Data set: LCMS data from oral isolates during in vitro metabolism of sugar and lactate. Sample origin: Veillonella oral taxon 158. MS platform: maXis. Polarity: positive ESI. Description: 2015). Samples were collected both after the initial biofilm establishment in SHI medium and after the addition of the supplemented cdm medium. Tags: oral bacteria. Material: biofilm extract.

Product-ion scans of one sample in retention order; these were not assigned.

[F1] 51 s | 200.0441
• 100.9908 | 39
• 110.9807 | 15
• 119.0115 | 20
• 127.0133 | 18
• 128.9833 | 100
• 141.9326 | 16
• 146.0284 | 30
• 146.9929 | 46
• 155.0001 | 16
• 155.0289 | 46
• 158.9538 | 21
• 164.0123 | 26
• 164.0325 | 24
• 165.0106 | 16
• 167.9717 | 19
• 171.0265 | 17
• 173.0113 | 43
• 173.1292 | 21
• 174.9857 | 17
• 188.0212 | 16
• 191.0230 | 90
• 198.2203 | 17

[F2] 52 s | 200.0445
• 100.9897 | 50
• 102.9444 | 27
• 118.9997 | 29
• 124.0432 | 28
• 128.9832 | 100
• 133.9464 | 23
• 144.0937 | 29
• 146.0256 | 32
• 146.9954 | 46
• 153.0119 | 28
• 155.0285 | 63
• 164.0306 | 57
• 165.0043 | 51
• 173.0099 | 93
• 173.0417 | 21
• 173.1264 | 31
• 174.0170 | 32
• 174.1325 | 29
• 182.0412 | 22
• 184.0472 | 30
• 191.0194 | 82
• 197.0117 | 26

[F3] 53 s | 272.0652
• 115.9576 | 14
• 116.9614 | 34
• 118.9631 | 20
• 133.9695 | 12
• 146.0232 | 13
• 146.9592 | 13
• 160.9876 | 21
• 162.9875 | 16
• 170.9739 | 11
• 177.0227 | 14
• 177.9879 | 16
• 185.0434 | 15
• 188.9806 | 16
• 190.9819 | 13
• 191.9769 | 13
• 192.9790 | 13
• 206.9925 | 12
• 234.9911 | 48
• 236.9887 | 100
• 237.0255 | 18
• 238.9836 | 54
• 253.0154 | 18

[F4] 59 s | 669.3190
• 127.0873 | 14
• 183.0764 | 14
• 197.1066 | 16
• 211.1078 | 12
• 240.1007 | 14
• 244.1171 | 13
• 268.1323 | 23
• 272.1261 | 13
• 297.1241 | 12
• 408.1974 | 13
• 418.8838 | 15
• 429.9165 | 12
• 460.1493 | 14
• 480.2280 | 13
• 490.1924 | 12
• 511.2547 | 15
• 519.9958 | 14
• 540.0074 | 14
• 605.4807 | 12
• 622.0226 | 100
• 623.0211 | 22
• 669.3215 | 30

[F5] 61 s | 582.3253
• 129.1028 | 20
• 170.9614 | 10
• 171.0753 | 11
• 187.1126 | 17
• 215.1354 | 28
• 217.1448 | 11
• 222.1246 | 13
• 225.1313 | 15
• 240.0975 | 10
• 240.1069 | 10
• 240.1318 | 22
• 280.2291 | 10
• 357.1816 | 14
• 363.7654 | 11
• 377.8215 | 10
• 382.0810 | 10
• 383.8336 | 14
• 412.1335 | 11
• 450.2730 | 14
• 466.2574 | 12
• 492.8752 | 10
• 582.3203 | 100

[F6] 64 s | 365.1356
• 152.0656 | 15
• 159.0526 | 14
• 191.0625 | 13
• 203.9576 | 13
• 220.9563 | 12
• 232.9389 | 16
• 241.1597 | 14
• 262.9726 | 15
• 276.0074 | 13
• 285.1748 | 17
• 292.0959 | 13
• 309.2174 | 13
• 314.8845 | 16
• 316.1642 | 13
• 322.7698 | 13
• 323.9473 | 12
• 325.1161 | 12
• 332.0134 | 19
• 335.2050 | 14
• 337.2047 | 12
• 345.1264 | 16
• 365.1326 | 100

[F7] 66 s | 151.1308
• 90.9362 | 5
• 93.0666 | 5
• 106.0078 | 5
• 108.0793 | 5
• 110.0058 | 6
• 110.9776 | 5
• 119.0170 | 7
• 119.0732 | 5
• 120.0800 | 11
• 125.1072 | 6
• 128.9844 | 5
• 132.0025 | 11
• 133.1024 | 6
• 134.0960 | 29
• 135.1025 | 100
• 136.1069 | 18
• 146.9940 | 10
• 148.0527 | 6
• 151.1274 | 10

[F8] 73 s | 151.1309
• 106.0632 | 4
• 110.0079 | 10
• 111.0037 | 5
• 116.9267 | 4
• 117.0709 | 5
• 119.0626 | 7
• 120.0767 | 10
• 122.0233 | 7
• 122.0563 | 5
• 122.1003 | 4
• 128.0178 | 4
• 132.0025 | 12
• 133.9947 | 8
• 134.0946 | 51
• 135.0427 | 7
• 135.1028 | 100
• 136.1116 | 13
• 149.1153 | 5
• 151.1323 | 33

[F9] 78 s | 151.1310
• 105.0673 | 7
• 106.0652 | 6
• 108.0813 | 6
• 110.0120 | 6
• 117.0666 | 4
• 120.0797 | 24
• 122.1047 | 5
• 130.0048 | 5
• 132.0002 | 5
• 132.0780 | 5
• 134.0969 | 30
• 135.1031 | 100
• 135.1772 | 7
• 135.9648 | 7
• 136.1069 | 19
• 137.0833 | 5
• 138.0918 | 5
• 143.8835 | 6
• 151.1317 | 34

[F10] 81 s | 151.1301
• 104.0092 | 5
• 106.0652 | 7
• 107.0723 | 7
• 108.0751 | 6
• 110.9762 | 7
• 117.0688 | 5
• 118.9649 | 6
• 119.0756 | 5
• 120.0802 | 16
• 121.0864 | 5
• 122.0211 | 6
• 123.0910 | 6
• 124.0277 | 5
• 128.0223 | 6
• 128.9495 | 5
• 128.9834 | 5
• 132.0025 | 20
• 133.0083 | 6
• 134.0958 | 19
• 135.1034 | 100
• 136.1027 | 9
• 151.1293 | 24

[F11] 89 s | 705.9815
• 90.0521 | 9
• 256.9018 | 8
• 268.1388 | 10
• 392.9130 | 8
• 404.8970 | 8
• 405.1053 | 7
• 430.1188 | 10
• 441.1220 | 8
• 443.3988 | 10
• 496.9839 | 11
• 498.2625 | 8
• 548.0338 | 7
• 549.0546 | 7
• 561.9915 | 9
• 600.9594 | 7
• 602.0137 | 7
• 602.2725 | 9
• 622.0369 | 10
• 644.0102 | 100
• 645.0640 | 9
• 693.2537 | 8
• 705.9821 | 16

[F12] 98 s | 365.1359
• 175.9388 | 12
• 176.9831 | 14
• 195.1140 | 12
• 203.1258 | 12
• 209.9384 | 14
• 237.9625 | 12
• 246.0085 | 13
• 256.8924 | 10
• 269.1309 | 10
• 276.9606 | 11
• 292.9334 | 9
• 293.1276 | 8
• 295.1893 | 11
• 299.1243 | 8
• 301.1966 | 11
• 312.9137 | 14
• 322.9917 | 8
• 323.1098 | 11
• 333.8838 | 9
• 344.1069 | 10
• 360.2592 | 11
• 365.1321 | 100

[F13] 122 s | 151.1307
• 90.9723 | 8
• 94.0677 | 8
• 104.0052 | 9
• 110.9702 | 7
• 111.9999 | 7
• 118.0615 | 7
• 120.0818 | 17
• 121.0820 | 9
• 122.0607 | 9
• 122.0969 | 9
• 128.0201 | 9
• 132.0027 | 6
• 134.0957 | 42
• 134.9433 | 9
• 135.1045 | 100
• 136.1043 | 17
• 146.0954 | 9
• 148.1103 | 8
• 151.1275 | 30

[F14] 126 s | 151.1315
• 92.8977 | 6
• 107.0785 | 8
• 110.0058 | 8
• 110.9786 | 6
• 120.0833 | 10
• 121.0864 | 6
• 122.0959 | 10
• 127.0063 | 7
• 128.0133 | 7
• 134.0936 | 48
• 135.1026 | 100
• 136.1081 | 19
• 137.0413 | 5
• 137.0833 | 5
• 137.1113 | 6
• 141.0285 | 7
• 151.1322 | 16

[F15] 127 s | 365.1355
• 107.0514 | 13
• 137.0740 | 15
• 156.0351 | 13
• 226.9456 | 13
• 229.0883 | 11
• 231.0595 | 16
• 233.9698 | 18
• 239.8632 | 13
• 257.0423 | 12
• 276.8810 | 16
• 307.2503 | 13
• 309.1265 | 16
• 316.0440 | 17
• 318.0746 | 13
• 323.2206 | 15
• 327.3232 | 14
• 330.1197 | 17
• 342.1345 | 15
• 354.1318 | 14
• 359.2663 | 16
• 360.2628 | 13
• 365.1343 | 100

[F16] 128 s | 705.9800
• 171.0682 | 7
• 228.9738 | 7
• 259.9348 | 7
• 301.1516 | 9
• 314.0870 | 9
• 333.9492 | 8
• 431.7716 | 9
• 457.9536 | 7
• 516.4532 | 9
• 518.9166 | 8
• 581.5356 | 8
• 602.0147 | 8
• 603.0250 | 10
• 606.1472 | 8
• 618.8646 | 7
• 622.0364 | 7
• 640.3418 | 7
• 644.0054 | 100
• 645.0110 | 17
• 645.9644 | 8
• 647.1144 | 9
• 705.9831 | 24

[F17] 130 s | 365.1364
• 127.1457 | 13
• 139.0500 | 12
• 189.0843 | 12
• 207.0590 | 15
• 207.2022 | 13
• 217.9521 | 15
• 220.9684 | 18
• 230.1649 | 17
• 240.9744 | 12
• 241.0640 | 13
• 264.0711 | 12
• 280.9026 | 13
• 284.0300 | 13
• 299.1897 | 14
• 301.1654 | 14
• 310.9698 | 16
• 317.8830 | 15
• 337.9325 | 17
• 339.2325 | 14
• 356.9990 | 12
• 363.1243 | 14
• 365.1377 | 100

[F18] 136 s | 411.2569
• 113.9631 | 15
• 118.0702 | 12
• 200.0346 | 15
• 213.1226 | 100
• 228.0503 | 12
• 230.0231 | 12
• 244.0274 | 16
• 244.1640 | 13
• 296.1954 | 13
• 306.1281 | 16
• 315.0013 | 12
• 324.0836 | 16
• 335.6645 | 15
• 341.2311 | 20
• 359.7682 | 18
• 369.1947 | 14
• 370.0135 | 14
• 379.6654 | 16
• 393.1768 | 16
• 394.1688 | 15
• 402.6818 | 13
• 409.2540 | 13

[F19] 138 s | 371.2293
• 127.0862 | 18
• 155.0785 | 9
• 157.0927 | 5
• 169.1318 | 7
• 207.9506 | 8
• 215.1375 | 100
• 216.1416 | 12
• 227.0986 | 5
• 235.0091 | 5
• 246.9240 | 6
• 252.9491 | 5
• 266.1288 | 6
• 270.9747 | 6
• 271.9295 | 6
• 272.1584 | 27
• 273.1584 | 7
• 313.1708 | 6
• 317.9967 | 6
• 348.9969 | 6
• 353.2171 | 6
• 361.7870 | 6
• 371.2242 | 35

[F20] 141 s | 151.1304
• 106.0674 | 7
• 107.0749 | 7
• 108.9896 | 8
• 110.9751 | 11
• 114.9959 | 6
• 119.0693 | 5
• 120.0812 | 6
• 121.0837 | 6
• 128.0220 | 6
• 131.9993 | 7
• 134.0663 | 6
• 134.0956 | 26
• 135.0059 | 5
• 135.1030 | 100
• 136.1057 | 9
• 147.0014 | 7
• 151.1313 | 22

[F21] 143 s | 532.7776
• 127.0861 | 13
• 128.0919 | 12
• 155.0802 | 21
• 156.0749 | 12
• 171.0768 | 12
• 233.9790 | 11
• 251.9435 | 12
• 257.1445 | 12
• 303.9349 | 14
• 354.0159 | 12
• 365.1524 | 11
• 408.6584 | 13
• 440.4413 | 13
• 455.7549 | 13
• 455.9458 | 11
• 461.8248 | 11
• 510.2578 | 12
• 513.2770 | 16
• 515.0026 | 11
• 526.5291 | 12
• 530.2347 | 11
• 532.7749 | 100

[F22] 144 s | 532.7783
• 126.0574 | 11
• 127.0840 | 20
• 155.0805 | 19
• 242.1094 | 15
• 285.1649 | 9
• 302.0953 | 14
• 312.1716 | 12
• 326.0931 | 9
• 365.1258 | 9
• 365.3616 | 9
• 366.0771 | 10
• 382.2097 | 9
• 392.6649 | 9
• 405.7869 | 10
• 474.1768 | 11
• 474.3415 | 10
• 495.2514 | 9
• 513.2735 | 13
• 529.7444 | 17
• 530.2592 | 9
• 531.2670 | 10
• 532.7744 | 100

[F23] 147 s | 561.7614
• 143.0874 | 14
• 244.1671 | 13
• 258.1540 | 12
• 268.1245 | 11
• 274.9703 | 13
• 301.1586 | 11
• 329.1548 | 11
• 345.1266 | 14
• 347.1594 | 16
• 374.6679 | 14
• 398.2054 | 13
• 415.1449 | 12
• 423.1720 | 12
• 436.1812 | 12
• 459.1940 | 12
• 464.6991 | 14
• 486.1607 | 15
• 496.1861 | 12
• 515.7662 | 13
• 520.8635 | 15
• 520.9725 | 13
• 561.7584 | 100

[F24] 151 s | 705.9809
• 97.0776 | 13
• 239.0844 | 14
• 256.8736 | 13
• 259.0245 | 14
• 271.1129 | 17
• 312.1221 | 12
• 325.1522 | 16
• 420.9070 | 19
• 462.1756 | 13
• 479.1781 | 18
• 486.7752 | 12
• 500.2374 | 18
• 506.1706 | 14
• 526.5186 | 18
• 555.6127 | 13
• 563.1297 | 14
• 597.9535 | 13
• 603.7587 | 12
• 644.0078 | 100
• 673.6246 | 17
• 704.2020 | 13
• 705.9893 | 22

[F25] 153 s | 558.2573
• 115.0876 | 14
• 155.0813 | 31
• 226.1219 | 15
• 251.1039 | 14
• 301.1482 | 14
• 326.2224 | 14
• 355.1664 | 14
• 357.2097 | 15
• 363.0333 | 21
• 380.1852 | 15
• 396.1984 | 16
• 407.6732 | 15
• 410.2047 | 16
• 416.6834 | 17
• 447.2335 | 19
• 453.8191 | 16
• 469.9262 | 14
• 517.5122 | 14
• 518.7217 | 15
• 521.7358 | 18
• 556.1850 | 14
• 558.2578 | 100

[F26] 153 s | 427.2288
• 143.0802 | 16
• 171.0762 | 20
• 240.9714 | 12
• 248.0981 | 11
• 252.1647 | 13
• 255.1464 | 20
• 259.9670 | 11
• 287.1006 | 11
• 312.1670 | 12
• 325.1234 | 11
• 341.0237 | 14
• 346.0959 | 12
• 346.3107 | 12
• 363.1985 | 100
• 363.6964 | 14
• 363.7276 | 12
• 376.1331 | 11
• 381.1909 | 12
• 382.2026 | 15
• 383.6623 | 14
• 386.0321 | 12
• 422.7995 | 15

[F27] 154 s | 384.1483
• 101.0694 | 41
• 155.0907 | 69
• 183.1454 | 64
• 217.1149 | 89
• 237.1235 | 71
• 238.1192 | 40
• 261.9217 | 44
• 296.1554 | 40
• 313.1990 | 61
• 314.1624 | 54
• 329.8198 | 45
• 331.2099 | 51
• 339.2160 | 41
• 351.0155 | 40
• 361.6734 | 41
• 363.1751 | 53
• 365.1449 | 43
• 378.8593 | 100
• 379.1984 | 41
• 381.8461 | 49
• 382.1787 | 51
• 384.1427 | 45

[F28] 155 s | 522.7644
• 143.0810 | 7
• 171.0752 | 8
• 177.1007 | 6
• 205.0826 | 9
• 300.1250 | 5
• 318.1288 | 100
• 319.1339 | 25
• 321.1346 | 7
• 327.6728 | 6
• 332.1488 | 16
• 333.1461 | 6
• 344.1218 | 5
• 356.1574 | 6
• 357.1797 | 5
• 395.0822 | 6
• 407.8542 | 6
• 465.7122 | 5
• 513.7502 | 5
• 514.8537 | 5
• 521.1771 | 6
• 521.2225 | 6
• 522.7610 | 26

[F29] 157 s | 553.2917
• 129.1006 | 21
• 141.0615 | 8
• 155.0808 | 15
• 157.0966 | 8
• 169.0620 | 7
• 171.0738 | 9
• 186.0872 | 9
• 211.1047 | 7
• 228.1345 | 8
• 268.1279 | 10
• 272.1783 | 11
• 285.1524 | 17
• 329.1926 | 10
• 334.1751 | 11
• 339.1609 | 9
• 342.1775 | 11
• 382.7070 | 16
• 383.1999 | 8
• 475.2479 | 35
• 475.7478 | 8
• 497.2782 | 9
• 553.2892 | 100

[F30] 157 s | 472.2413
• 127.0896 | 9
• 128.0855 | 9
• 143.0778 | 9
• 147.1172 | 9
• 148.0592 | 9
• 153.0071 | 9
• 186.0725 | 9
• 189.0816 | 9
• 255.0743 | 12
• 262.2116 | 9
• 268.0446 | 11
• 269.1633 | 10
• 295.1962 | 9
• 302.1327 | 100
• 303.1332 | 13
• 343.1256 | 12
• 351.6608 | 9
• 382.1552 | 12
• 423.9543 | 11
• 462.2269 | 9
• 469.2482 | 9
• 470.2356 | 9

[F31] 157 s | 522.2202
• 120.0796 | 19
• 129.1034 | 22
• 143.0800 | 19
• 171.0797 | 21
• 171.1177 | 15
• 177.1008 | 21
• 318.0818 | 14
• 318.1296 | 100
• 319.1314 | 34
• 332.1458 | 28
• 340.9173 | 14
• 344.1402 | 14
• 349.9163 | 15
• 375.9943 | 14
• 391.6992 | 15
• 414.1078 | 14
• 430.3752 | 14
• 444.4643 | 14
• 449.1971 | 15
• 467.3026 | 15
• 503.5992 | 14
• 520.1908 | 17

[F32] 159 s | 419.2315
• 98.0586 | 15
• 135.0059 | 16
• 143.1181 | 14
• 155.0820 | 14
• 157.1337 | 13
• 171.0747 | 24
• 175.1162 | 13
• 217.1215 | 13
• 218.1256 | 13
• 224.0677 | 17
• 266.1029 | 15
• 284.1639 | 16
• 285.0658 | 14
• 326.0931 | 14
• 334.1795 | 100
• 334.6817 | 44
• 350.9595 | 16
• 364.0694 | 17
• 366.1552 | 15
• 400.2275 | 17
• 407.0909 | 14
• 410.1726 | 15

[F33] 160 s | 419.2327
• 132.0166 | 9
• 143.1155 | 18
• 152.0879 | 7
• 158.1079 | 7
• 171.0751 | 12
• 171.1135 | 10
• 175.1189 | 8
• 230.1500 | 7
• 242.1159 | 8
• 255.1482 | 14
• 268.1326 | 12
• 284.0815 | 7
• 303.0647 | 12
• 312.1679 | 14
• 314.0766 | 8
• 329.1879 | 8
• 334.1800 | 100
• 334.6804 | 35
• 335.1790 | 19
• 341.1746 | 8
• 390.7271 | 8
• 400.2267 | 16

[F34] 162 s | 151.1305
• 91.0541 | 6
• 93.0658 | 7
• 95.0762 | 5
• 110.0080 | 5
• 110.9682 | 6
• 118.0724 | 5
• 119.0127 | 8
• 120.0267 | 8
• 120.0809 | 5
• 122.0235 | 6
• 122.0951 | 6
• 128.0252 | 7
• 129.0152 | 6
• 132.0056 | 7
• 134.0957 | 31
• 134.9157 | 5
• 134.9388 | 5
• 135.1031 | 100
• 136.1058 | 15
• 137.0788 | 5
• 137.1139 | 6
• 151.1298 | 56

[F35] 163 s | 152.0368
• 94.0678 | 5
• 105.0695 | 6
• 107.0803 | 4
• 112.0421 | 6
• 119.0128 | 7
• 120.0834 | 7
• 128.0157 | 10
• 132.0050 | 6
• 132.0828 | 11
• 133.0819 | 5
• 134.0944 | 27
• 135.1039 | 42
• 136.1048 | 6
• 150.1271 | 100

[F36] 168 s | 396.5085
• 175.1294 | 76
• 197.1040 | 76
• 208.9765 | 74
• 213.0760 | 74
• 226.0621 | 74
• 227.0986 | 82
• 231.0990 | 98
• 238.1003 | 80
• 258.1316 | 93
• 266.0932 | 75
• 287.1108 | 77
• 290.1233 | 78
• 300.7547 | 78
• 305.1366 | 94
• 323.1385 | 90
• 325.1127 | 74
• 375.8246 | 100
• 376.9829 | 91
• 380.1698 | 92
• 381.8480 | 85
• 387.4648 | 97
• 387.8331 | 93

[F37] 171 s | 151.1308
• 88.0128 | 7
• 94.0639 | 5
• 96.0138 | 10
• 106.0646 | 12
• 106.9897 | 8
• 107.0700 | 8
• 110.0101 | 8
• 117.0667 | 9
• 120.0800 | 23
• 121.0799 | 6
• 122.0938 | 6
• 128.0224 | 9
• 128.9858 | 12
• 131.9295 | 8
• 132.0024 | 22
• 134.0953 | 30
• 135.1038 | 100
• 135.1354 | 12
• 136.1071 | 19
• 137.1110 | 8
• 151.1313 | 22

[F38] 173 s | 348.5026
• 111.0394 | 83
• 144.9288 | 79
• 160.9787 | 100
• 166.9409 | 81
• 179.9610 | 69
• 193.8430 | 82
• 194.0758 | 97
• 202.9473 | 74
• 208.0512 | 81
• 243.0924 | 77
• 255.9938 | 82
• 261.1043 | 78
• 266.0803 | 82
• 270.0033 | 85
• 272.1790 | 77
• 275.1025 | 81
• 286.1069 | 86
• 297.1108 | 96
• 300.1546 | 74
• 318.0997 | 85
• 322.1020 | 69
• 325.1093 | 68

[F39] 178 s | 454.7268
• 155.0770 | 28
• 172.8847 | 15
• 179.0889 | 13
• 189.0858 | 100
• 207.0562 | 12
• 226.1129 | 13
• 230.1620 | 12
• 274.1327 | 12
• 283.9764 | 13
• 309.2001 | 12
• 314.2070 | 15
• 332.1877 | 15
• 342.1788 | 14
• 363.2154 | 13
• 367.1479 | 13
• 376.6931 | 14
• 385.0435 | 14
• 387.8252 | 17
• 393.6869 | 12
• 452.6540 | 12
• 453.2014 | 12
• 454.7250 | 12

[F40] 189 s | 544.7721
• 120.0801 | 28
• 171.0805 | 25
• 177.1013 | 25
• 178.1077 | 19
• 205.0973 | 20
• 240.1290 | 16
• 245.1667 | 13
• 301.1875 | 29
• 318.1653 | 12
• 343.1039 | 12
• 381.1797 | 21
• 432.4383 | 12
• 442.7246 | 100
• 443.2289 | 54
• 444.2592 | 12
• 462.2488 | 12
• 465.7166 | 34
• 466.2180 | 37
• 467.2272 | 14
• 497.2144 | 12
• 529.5938 | 12
• 544.7691 | 45

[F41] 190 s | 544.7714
• 120.0785 | 21
• 129.1023 | 14
• 143.0836 | 13
• 171.0742 | 27
• 177.1034 | 20
• 205.0929 | 15
• 244.1677 | 21
• 245.1697 | 11
• 301.1842 | 12
• 302.1938 | 11
• 318.9843 | 11
• 357.1470 | 18
• 372.2179 | 19
• 419.6628 | 11
• 442.7253 | 100
• 443.2255 | 64
• 443.7260 | 25
• 465.7203 | 14
• 466.2136 | 13
• 477.8697 | 11
• 497.5483 | 10
• 544.7689 | 26

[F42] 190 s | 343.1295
• 131.0533 | 16
• 136.0741 | 12
• 141.1020 | 12
• 142.0300 | 14
• 163.0774 | 12
• 186.9260 | 11
• 196.9225 | 13
• 199.0704 | 13
• 215.1029 | 15
• 224.9922 | 12
• 232.9939 | 11
• 267.9568 | 13
• 279.2841 | 14
• 283.0986 | 11
• 286.9356 | 14
• 294.9092 | 14
• 297.0320 | 12
• 300.1925 | 12
• 319.0305 | 12
• 326.0933 | 11
• 341.2115 | 12
• 343.1259 | 100

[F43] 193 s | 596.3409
• 127.0847 | 23
• 155.0831 | 26
• 169.1338 | 44
• 194.0897 | 14
• 226.1182 | 24
• 227.1162 | 14
• 297.1902 | 23
• 349.6596 | 16
• 358.0868 | 14
• 381.2105 | 15
• 382.2136 | 21
• 400.6916 | 15
• 447.6674 | 16
• 469.2919 | 23
• 483.1859 | 17
• 493.7510 | 18
• 514.5513 | 16
• 522.7822 | 15
• 535.2326 | 14
• 561.2471 | 15
• 578.3393 | 16
• 596.3372 | 100

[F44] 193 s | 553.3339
• 127.0830 | 15
• 147.0751 | 32
• 163.0763 | 15
• 193.0928 | 17
• 197.0538 | 19
• 227.0927 | 15
• 242.1190 | 18
• 244.1281 | 68
• 246.1303 | 15
• 306.1109 | 17
• 337.2307 | 23
• 392.9845 | 15
• 426.3716 | 17
• 434.9995 | 19
• 435.1927 | 19
• 436.2248 | 17
• 445.2116 | 17
• 483.7460 | 20
• 491.7144 | 16
• 528.2844 | 17
• 535.8590 | 15
• 553.3284 | 100

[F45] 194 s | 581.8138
• 143.0796 | 32
• 171.0753 | 37
• 171.1126 | 11
• 183.1489 | 30
• 204.0489 | 11
• 240.1690 | 12
• 268.1273 | 16
• 353.2196 | 14
• 368.1923 | 12
• 411.7282 | 12
• 422.0962 | 15
• 425.2176 | 16
• 429.7398 | 12
• 442.1891 | 11
• 496.7563 | 100
• 497.2613 | 69
• 497.7785 | 12
• 506.1977 | 13
• 519.8967 | 12
• 555.2878 | 20
• 579.9247 | 13
• 581.8163 | 73

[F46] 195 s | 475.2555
• 136.0746 | 15
• 166.0557 | 16
• 197.1300 | 26
• 203.1061 | 14
• 259.9575 | 14
• 300.1304 | 15
• 327.9395 | 14
• 350.1064 | 14
• 352.8824 | 14
• 360.1865 | 22
• 361.2019 | 14
• 372.7637 | 17
• 375.0881 | 14
• 376.1932 | 20
• 389.2101 | 15
• 413.5088 | 16
• 436.7779 | 14
• 452.0447 | 14
• 453.2134 | 15
• 467.5352 | 14
• 473.2340 | 14
• 475.2542 | 100

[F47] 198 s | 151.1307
• 106.0674 | 4
• 109.9788 | 5
• 112.9562 | 5
• 118.0659 | 6
• 120.0821 | 6
• 121.0866 | 6
• 122.0964 | 6
• 124.9984 | 5
• 129.0198 | 5
• 134.0972 | 41
• 135.1041 | 100
• 136.1073 | 8
• 151.1279 | 23

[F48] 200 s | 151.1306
• 105.0553 | 9
• 106.0634 | 6
• 107.0742 | 5
• 110.9725 | 7
• 112.0043 | 7
• 120.0805 | 8
• 121.0866 | 7
• 122.0609 | 6
• 122.0917 | 5
• 124.0767 | 8
• 128.9882 | 7
• 131.9990 | 7
• 133.0980 | 7
• 134.0986 | 31
• 135.1027 | 100
• 136.1073 | 22
• 143.0042 | 5
• 149.1350 | 5
• 151.1303 | 30

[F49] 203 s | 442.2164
• 102.0533 | 19
• 110.0695 | 23
• 116.0701 | 20
• 124.0745 | 16
• 156.0765 | 23
• 159.0749 | 18
• 185.0911 | 22
• 203.1011 | 37
• 209.0886 | 19
• 211.1498 | 18
• 215.1380 | 20
• 231.0984 | 43
• 232.9972 | 15
• 233.1233 | 33
• 253.0887 | 16
• 295.1213 | 20
• 345.7003 | 18
• 415.8516 | 16
• 416.6799 | 17
• 437.2150 | 18
• 439.5401 | 16
• 442.2188 | 100

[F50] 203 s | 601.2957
• 127.0831 | 16
• 141.0682 | 19
• 171.0755 | 37
• 228.1305 | 18
• 244.1665 | 26
• 285.1160 | 33
• 387.1870 | 27
• 398.1940 | 17
• 402.1353 | 22
• 414.2348 | 49
• 415.2396 | 39
• 442.1769 | 17
• 443.2698 | 18
• 500.7499 | 21
• 506.2025 | 21
• 508.2638 | 32
• 508.4527 | 17
• 508.7633 | 80
• 544.9225 | 21
• 598.6307 | 18
• 599.2762 | 17
• 601.2943 | 100

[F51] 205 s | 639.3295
• 155.0831 | 14
• 159.0730 | 9
• 171.0741 | 13
• 183.1483 | 19
• 295.1418 | 10
• 339.1582 | 13
• 340.1685 | 12
• 377.6985 | 10
• 411.7241 | 15
• 415.1838 | 26
• 424.1598 | 11
• 438.2292 | 11
• 496.7647 | 34
• 516.1331 | 10
• 525.2255 | 13
• 552.2643 | 9
• 555.2902 | 27
• 563.7398 | 9
• 585.2487 | 32
• 586.2570 | 14
• 612.3117 | 28
• 639.3228 | 100

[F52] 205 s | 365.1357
• 120.0835 | 10
• 121.0757 | 10
• 162.9697 | 13
• 163.0663 | 14
• 167.9900 | 11
• 188.0216 | 12
• 218.0994 | 13
• 231.9623 | 12
• 236.0846 | 11
• 243.0988 | 11
• 249.9860 | 12
• 289.1380 | 13
• 306.9334 | 12
• 317.1175 | 15
• 321.0173 | 15
• 321.2099 | 10
• 322.8027 | 11
• 337.1506 | 14
• 346.1631 | 13
• 359.1349 | 12
• 360.6829 | 13
• 365.1352 | 100

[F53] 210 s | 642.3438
• 115.0850 | 37
• 171.0804 | 29
• 209.9414 | 22
• 214.1173 | 20
• 226.1174 | 74
• 229.1239 | 20
• 241.1198 | 21
• 289.0938 | 20
• 373.9557 | 24
• 394.9280 | 22
• 399.1895 | 28
• 412.1783 | 23
• 444.2295 | 20
• 472.2349 | 53
• 473.2500 | 32
• 508.7620 | 21
• 508.8877 | 22
• 551.5063 | 23
• 602.0339 | 22
• 612.3076 | 21
• 639.7331 | 21
• 642.3458 | 100

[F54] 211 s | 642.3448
• 115.0855 | 18
• 183.1117 | 25
• 213.0819 | 16
• 226.1175 | 33
• 241.0801 | 24
• 258.1050 | 26
• 344.3951 | 20
• 346.6814 | 17
• 358.1923 | 20
• 360.1347 | 21
• 396.2193 | 20
• 411.2375 | 16
• 430.6974 | 19
• 472.2462 | 100
• 472.6787 | 18
• 473.2433 | 48
• 496.7516 | 16
• 515.2151 | 19
• 540.4713 | 21
• 594.3141 | 16
• 613.3149 | 18
• 642.3425 | 83

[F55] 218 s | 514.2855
• 116.0740 | 6
• 141.0615 | 8
• 148.0819 | 6
• 159.0774 | 10
• 175.1162 | 6
• 229.1542 | 100
• 230.1567 | 11
• 260.1178 | 6
• 270.0587 | 7
• 297.0146 | 7
• 328.2278 | 9
• 329.2166 | 6
• 347.1142 | 7
• 369.1488 | 6
• 381.6690 | 8
• 383.1955 | 6
• 435.6552 | 7
• 486.5073 | 6
• 495.2289 | 6
• 508.2008 | 6
• 512.5936 | 6
• 514.2913 | 22

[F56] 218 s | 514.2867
• 159.0735 | 21
• 160.0835 | 9
• 172.1059 | 10
• 188.0678 | 9
• 189.1173 | 11
• 197.1208 | 9
• 221.9427 | 10
• 229.1543 | 100
• 230.1543 | 23
• 279.0978 | 9
• 287.1345 | 11
• 294.0792 | 13
• 302.0573 | 11
• 308.0464 | 9
• 313.1990 | 10
• 328.2219 | 12
• 401.4887 | 9
• 474.2289 | 9
• 492.1117 | 9
• 508.8114 | 11
• 512.1910 | 11
• 514.2854 | 20

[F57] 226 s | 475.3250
• 119.0345 | 6
• 119.0519 | 6
• 150.9560 | 9
• 155.0721 | 5
• 172.1004 | 6
• 173.0052 | 6
• 173.9121 | 7
• 229.1571 | 6
• 245.1248 | 6
• 248.1295 | 7
• 265.0489 | 6
• 268.1456 | 6
• 340.6932 | 6
• 375.1689 | 8
• 375.6741 | 11
• 376.1719 | 6
• 384.1811 | 6
• 409.4837 | 7
• 430.2225 | 7
• 457.3110 | 8
• 463.7044 | 6
• 475.3250 | 100

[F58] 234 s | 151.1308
• 108.0794 | 8
• 118.9629 | 7
• 119.0845 | 8
• 120.0804 | 25
• 120.9136 | 5
• 121.0844 | 7
• 122.0982 | 9
• 128.0182 | 5
• 132.0002 | 9
• 134.0964 | 53
• 134.9414 | 8
• 135.1028 | 100
• 135.1400 | 4
• 136.1103 | 22
• 137.1075 | 11
• 140.9788 | 7
• 141.9802 | 8
• 146.9918 | 7
• 148.1111 | 7
• 151.1306 | 67

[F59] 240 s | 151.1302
• 110.0059 | 6
• 110.9745 | 5
• 112.0147 | 4
• 119.0779 | 4
• 120.0781 | 6
• 122.0938 | 4
• 123.0611 | 4
• 132.0021 | 5
• 133.0038 | 5
• 134.0940 | 48
• 134.1193 | 4
• 135.1039 | 100
• 136.1064 | 17
• 148.1110 | 5
• 151.1291 | 39

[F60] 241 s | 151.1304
• 94.0678 | 5
• 102.0920 | 4
• 108.0815 | 6
• 110.0042 | 9
• 110.9787 | 4
• 111.9747 | 5
• 116.9675 | 5
• 120.0817 | 5
• 132.0016 | 5
• 134.0951 | 30
• 135.1022 | 100
• 136.1075 | 18
• 151.1310 | 29

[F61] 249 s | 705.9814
• 226.9548 | 14
• 230.1048 | 13
• 251.0505 | 16
• 390.6682 | 13
• 404.2011 | 14
• 465.2873 | 12
• 496.7141 | 15
• 525.2470 | 12
• 534.0731 | 12
• 566.3745 | 17
• 576.2546 | 14
• 590.3038 | 16
• 602.0272 | 18
• 615.3797 | 12
• 632.3250 | 15
• 635.8882 | 14
• 644.0109 | 100
• 645.0156 | 22
• 673.2427 | 13
• 694.7281 | 13
• 696.1398 | 13
• 697.2535 | 14

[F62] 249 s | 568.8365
• 133.0600 | 13
• 150.0771 | 10
• 213.0902 | 15
• 226.1183 | 45
• 227.1239 | 10
• 230.1143 | 100
• 231.1176 | 16
• 238.1223 | 9
• 326.1652 | 10
• 328.2171 | 16
• 329.1792 | 20
• 332.9610 | 13
• 339.2002 | 14
• 348.7076 | 9
• 371.1910 | 23
• 388.4724 | 10
• 468.2483 | 23
• 469.2422 | 9
• 479.0389 | 9
• 522.9280 | 10
• 553.3275 | 11
• 568.8332 | 63

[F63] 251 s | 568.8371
• 133.0623 | 20
• 198.1225 | 14
• 213.0856 | 12
• 226.1185 | 26
• 229.1156 | 11
• 230.1130 | 100
• 231.1138 | 21
• 262.1409 | 8
• 300.9861 | 8
• 304.9838 | 8
• 329.1812 | 17
• 339.2019 | 14
• 356.2196 | 8
• 396.0878 | 9
• 467.2126 | 9
• 468.2431 | 49
• 512.2606 | 9
• 547.4618 | 8
• 561.0256 | 8
• 564.2971 | 8
• 566.7866 | 9
• 568.8381 | 33
